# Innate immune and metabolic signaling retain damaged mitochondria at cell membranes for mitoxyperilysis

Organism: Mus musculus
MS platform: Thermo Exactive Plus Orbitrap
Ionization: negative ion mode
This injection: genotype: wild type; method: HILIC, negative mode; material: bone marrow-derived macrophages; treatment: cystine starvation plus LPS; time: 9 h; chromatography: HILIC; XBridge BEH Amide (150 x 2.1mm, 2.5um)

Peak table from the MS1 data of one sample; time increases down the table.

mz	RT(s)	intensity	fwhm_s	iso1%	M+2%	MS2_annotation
200.9450	1104	1.6e7	9	-	-
364.9511	1104	9.0e6	11	5	-
446.9539	1104	7.3e6	11	10	-
528.9563	1104	5.8e6	11	11	-
610.9611	1104	4.4e6	9	-	-
692.9647	1104	3.2e6	9	17	-
178.9631	1104	1.5e6	9	-	-
856.9733	1104	1.4e6	11	-	-
233.0775	1104	1.3e6	11	-	-
118.9419	1104	1.2e6	11	-	-
96.9600	1107	1.6e7	11	-	-
282.9479	1107	1.4e7	11	3	4
774.9694	1107	2.1e6	11	-	-
362.0504	1109	6.8e6	14	8	-
384.0324	1109	1.4e6	14	-	-
401.1298	1109	1.2e6	16	-	-
179.0560	1111	3.3e7	11	5	-
239.0770	1111	1.1e7	11	7	-	C8H15O8-
161.0455	1111	2.0e6	9	-	-
60.0166	1111	1.9e6	21	-	-
232.0101	1113	1.5e6	9	-	-
333.0589	1118	1.9e6	9	-	-
259.0219	1123	1.3e6	12	-	-
318.5114	1149	1.3e6	10	-	-
307.1143	1151	1.6e6	17	14	-
389.1174	1151	1.5e6	19	18	-
116.9724	1163	1.3e6	53	-	-
443.1401	1163	1.3e6	17	18	-
604.2090	1163	1.1e6	19	35	-
325.9997	1170	7.1e6	33	6	2
408.0027	1170	4.3e6	36	10	3
304.0177	1170	3.5e6	38	-	-
490.0053	1170	2.8e6	33	12	3
572.0091	1170	2.2e6	28	21	4
654.0130	1170	1.6e6	24	16	5
736.0167	1170	1.2e6	24	20	7
222.0148	1175	8.1e6	45	-	-
140.0119	1177	1.0e7	50	-	-
78.9587	1180	2.7e6	124	-	-
305.0682	1182	1.5e7	9	18	-
316.0595	1182	7.0e6	9	20	-
327.0504	1182	4.8e6	9	-	-
333.0283	1182	3.9e6	9	-	-
677.0929	1182	2.3e6	9	22	-
344.0193	1182	2.0e6	9	-	-
611.1460	1182	2.0e6	9	24	-
633.1275	1182	2.0e6	9	20	-
334.0260	1182	1.5e6	9	26	-
655.1093	1182	1.3e6	9	-	-
368.0519	1182	1.3e6	9	-	-
345.0159	1182	1.1e6	26	21	-
60.0166	1189	2.5e6	269	-	-
747.2689	1196	2.9e6	17	28	8
425.0802	1196	1.5e6	14	13	7
232.1299	1199	1.3e6	15	10	-
273.1564	1211	2.6e6	10	9	-	C11H21N4O4-
549.1792	1213	1.3e6	10	52	-
746.2850	1223	1.7e6	10	31	10
260.1360	1223	1.2e6	20	10	-
119.0170	1225	1.3e6	109	-	-
217.0029	1235	2.9e6	12	5	-
154.0622	1238	2.7e6	42	4	-	histidine, C6H9N3O2 [M-H]-
244.1413	1238	2.6e6	15	8	-
605.1933	1238	1.6e6	15	22	6	C22H37O19-
168.0431	1243	4.0e6	64	3	-
242.0797	1243	3.2e6	64	6	1	C7H17NO6P-
274.1405	1243	1.2e6	27	9	-	C11H20N3O5-
494.6724	1248	2.1e6	10	40	-
232.1301	1248	1.7e6	15	7	-
273.1565	1248	1.3e6	15	9	-
630.2082	1250	1.1e6	10	54	-
216.1352	1255	8.2e6	17	9	-
487.6646	1255	3.5e6	10	42	-
452.1884	1265	1.6e6	10	18	-	C17H30N3O11-
134.8654	1278	2.5e6	20	-	-
132.8679	1278	2.3e6	23	-	-
123.9021	1278	2.1e6	25	1	108
614.2429	1288	1.8e6	8	22	-
767.2497	1290	1.3e6	13	31	8
202.1197	1303	4.0e6	18	8	-
503.1799	1313	6.9e6	10	44	-
533.1903	1313	1.7e6	10	41	-
494.1559	1315	1.5e6	10	38	-
134.0473	1323	1.4e6	47	4	-
145.0982	1350	3.7e7	17	7	-
131.0826	1350	5.3e6	25	5	-	C5H11N2O2-
173.1043	1353	1.6e7	25	6	-	C6H14N4O2 [M-H]-
323.1458	1370	7.2e6	15	13	1	C12H23N2O8-
485.1983	1375	1.7e6	10	17	3
234.9756	1383	2.7e6	246	5	37
83.0248	1405	2.1e6	73	3	-
68.0137	1415	1.6e6	88	2	-
232.9752	1518	3.8e6	318	-	-
236.9920	1681	1.1e6	198	10	-
201.0255	1686	7.1e6	203	-	-
217.0029	1952	3.3e6	705	-	-
117.0193	2285	2.1e6	1061	3	-
133.0142	2411	1.2e6	702	-	-
75.0084	2496	1.0e7	1081	-	-
72.9927	2496	1.9e6	1078	-	-
85.0041	2508	1.3e6	35	-	-
293.1757	2511	9.3e6	10	18	-
98.0247	2511	3.5e6	715	4	-
68.0137	2513	1.9e6	15	2	-
83.0249	2516	3.5e6	12	2	-
255.2329	2523	7.6e6	13	18	1
416.0221	2523	1.4e6	10	-	-
283.2641	2528	1.1e6	20	16	-
166.9838	2531	1.2e6	88	2	5
134.8654	2533	2.1e6	121	-	-
132.8679	2533	2.0e6	134	-	-
172.9579	2533	1.3e6	1066	-	-
125.8998	2533	1.2e6	40	-	-
94.9805	2569	1.3e6	129	-	-
